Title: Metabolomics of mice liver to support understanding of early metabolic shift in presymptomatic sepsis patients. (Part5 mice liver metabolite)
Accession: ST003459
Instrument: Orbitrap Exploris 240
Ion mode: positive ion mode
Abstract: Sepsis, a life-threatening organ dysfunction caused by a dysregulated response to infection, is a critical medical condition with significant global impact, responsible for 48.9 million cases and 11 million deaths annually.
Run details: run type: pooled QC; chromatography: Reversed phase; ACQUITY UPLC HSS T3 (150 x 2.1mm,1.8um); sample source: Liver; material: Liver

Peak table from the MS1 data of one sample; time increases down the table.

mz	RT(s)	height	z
293.113	321	2.0e5	-
346.091	321	1.9e5	-
432.224	321	1.8e5	-
292.133	321	1.4e5	-
316.126	321	1.3e5	-
294.145	322	1.5e6	1
352.198	322	1.1e6	1
118.086	322	9.7e5	-
441.251	322	9.2e5	2
279.134	322	5.6e5	-
389.171	322	2.3e5	-
425.239	322	1.6e5	-
373.202	322	1.2e5	-
373.219	323	5.0e5	-
276.181	323	4.7e5	-
250.144	323	3.0e5	1
591.655	323	2.3e5	3
416.262	323	1.7e5	-
332.182	323	1.2e5	-
443.994	323	1.2e5	-
332.170	323	7.7e5	1
303.145	323	6.6e5	1
509.272	323	4.3e5	-
596.304	323	3.4e5	1
150.055	323	2.8e5	-
298.656	323	2.7e5	-
403.220	323	2.2e5	-
136.062	323	2.0e5	-
294.181	324	1.1e6	1
230.139	324	2.5e5	-
276.108	324	1.8e5	-
459.252	324	1.2e5	-
485.359	325	9.9e5	1
411.745	325	4.0e5	2
359.265	325	2.2e5	-
278.117	325	2.2e5	-
407.229	325	1.5e5	1
76.039	326	4.7e5	-
146.081	326	3.7e5	-
144.066	326	3.7e5	-
282.142	326	1.8e5	-
147.047	327	1.0e6	-
430.225	327	7.4e5	2
494.746	327	7.3e5	2
268.669	327	5.6e5	2
235.111	327	4.4e5	-
241.118	327	3.3e5	-
167.082	327	2.9e5	-
298.115	327	2.4e5	-
441.192	327	1.2e5	-
318.202	328	1.2e6	1
104.053	328	8.8e5	-
252.109	328	6.3e5	1
199.144	328	2.6e5	-
443.280	328	1.9e5	-
365.720	328	1.8e5	-
288.203	328	9.2e5	1
281.113	328	5.4e5	-
451.237	328	5.0e5	-
551.319	328	4.6e5	1
465.293	328	4.5e5	2
265.195	328	2.3e5	-
247.129	328	1.6e5	-
501.253	329	1.1e6	2
361.198	329	2.8e5	-
334.504	329	2.2e5	3
489.778	329	2.1e5	2
340.198	329	2.0e5	-
386.186	329	1.3e5	-
332.170	330	3.4e5	-
239.149	330	2.2e5	-
256.175	330	1.5e5	-
161.092	330	1.2e5	-
267.098	330	9.1e5	-
252.159	330	7.1e5	1
288.192	330	5.7e5	-
432.224	330	3.7e5	-
554.782	330	2.8e5	2
120.044	330	2.8e5	-
320.175	330	2.8e5	-
274.140	330	2.7e5	-
310.140	330	2.2e5	-
439.241	330	1.5e5	-
157.110	331	1.2e6	-
274.061	331	9.8e5	1
484.756	331	6.5e5	2
401.185	331	6.1e5	-
219.134	331	5.7e5	-
137.087	331	5.6e5	-
664.172	331	5.5e5	1
231.134	331	4.8e5	-
156.104	331	4.7e5	-
667.334	331	2.9e5	-
459.256	331	2.8e5	-
303.166	331	2.7e5	-
304.176	331	2.6e5	-
175.134	331	2.1e5	-
387.272	331	2.0e5	-
325.148	331	1.9e5	-
543.799	331	1.8e5	2
362.192	331	1.8e5	-
109.092	331	1.7e5	-
542.846	331	1.7e5	2
279.137	331	1.2e5	-
104.053	332	7.5e5	-
502.262	332	4.6e5	-
126.118	332	4.1e5	-
138.093	332	2.3e5	-
570.372	332	2.0e5	-
524.244	332	1.5e5	-
159.113	332	1.3e5	-
172.124	332	1.3e5	-
265.079	332	8.1e5	-
360.214	332	7.8e5	2
276.155	332	6.0e5	-
298.137	332	4.0e5	-
529.832	332	3.6e5	2
187.108	332	3.2e5	-
100.076	332	2.2e5	-
544.769	332	2.2e5	-
567.877	332	1.9e5	-
385.209	332	1.5e5	-
302.160	332	1.3e5	-
307.708	333	9.7e5	2
251.106	333	7.5e5	-
171.113	333	3.3e5	-
280.669	333	2.7e5	-
667.844	333	2.4e5	2
395.229	333	2.4e5	-
606.328	333	2.2e5	2
389.252	333	2.2e5	-
130.086	333	2.2e5	-
282.143	333	1.9e5	-
710.850	333	1.7e5	2
268.127	333	1.4e5	-
373.281	334	1.3e6	1
233.150	334	1.2e6	1
215.139	334	6.7e5	-
80.049	334	6.0e5	-
421.256	334	3.9e5	1
331.234	334	3.1e5	-
209.102	334	2.5e5	-
317.182	334	1.7e5	-
134.081	334	1.7e5	-
474.304	334	1.6e5	-
157.097	334	1.4e5	-
167.083	334	1.4e5	-
149.060	334	1.2e6	1
369.175	334	8.4e5	1
266.011	334	8.3e5	1
131.049	334	6.4e5	-
485.308	334	5.6e5	1
385.085	334	5.2e5	-
103.054	334	3.2e5	-
487.257	334	2.5e5	2
246.145	334	2.4e5	-
247.111	334	2.3e5	-
352.214	334	2.2e5	-
375.224	334	1.9e5	-
542.276	334	1.8e5	2
405.228	334	1.6e5	-
650.400	334	1.4e5	2
107.049	334	1.4e5	-
304.187	334	1.2e5	-
349.154	335	4.6e5	-
437.214	335	3.8e5	2
373.256	335	3.6e5	-
208.133	335	2.6e5	-
418.753	336	1.2e6	2
384.772	336	2.5e5	-
555.307	336	2.2e5	2
271.109	336	2.2e5	-
150.058	336	2.0e5	-
381.177	336	1.6e5	-
429.744	336	1.3e5	-
204.087	336	1.2e5	-
118.086	336	9.1e5	-
643.391	336	6.5e5	2
429.263	336	3.9e5	3
508.261	336	2.4e5	2
300.217	336	2.3e5	-
417.246	336	1.9e5	-
542.330	336	1.5e5	1
213.160	337	4.0e5	-
282.142	337	2.7e5	-
359.104	337	2.4e5	-
416.262	337	2.0e5	-
222.149	337	1.8e5	-
568.297	337	1.8e5	-
281.107	337	1.5e5	-
360.167	337	1.3e5	-
306.112	338	1.3e6	1
570.325	338	1.2e6	1
485.359	338	1.1e6	1
260.160	338	1.0e6	1
476.272	338	7.4e5	-
328.094	338	6.1e5	1
522.304	338	6.0e5	-
376.263	338	4.9e5	2
338.859	338	3.8e5	3
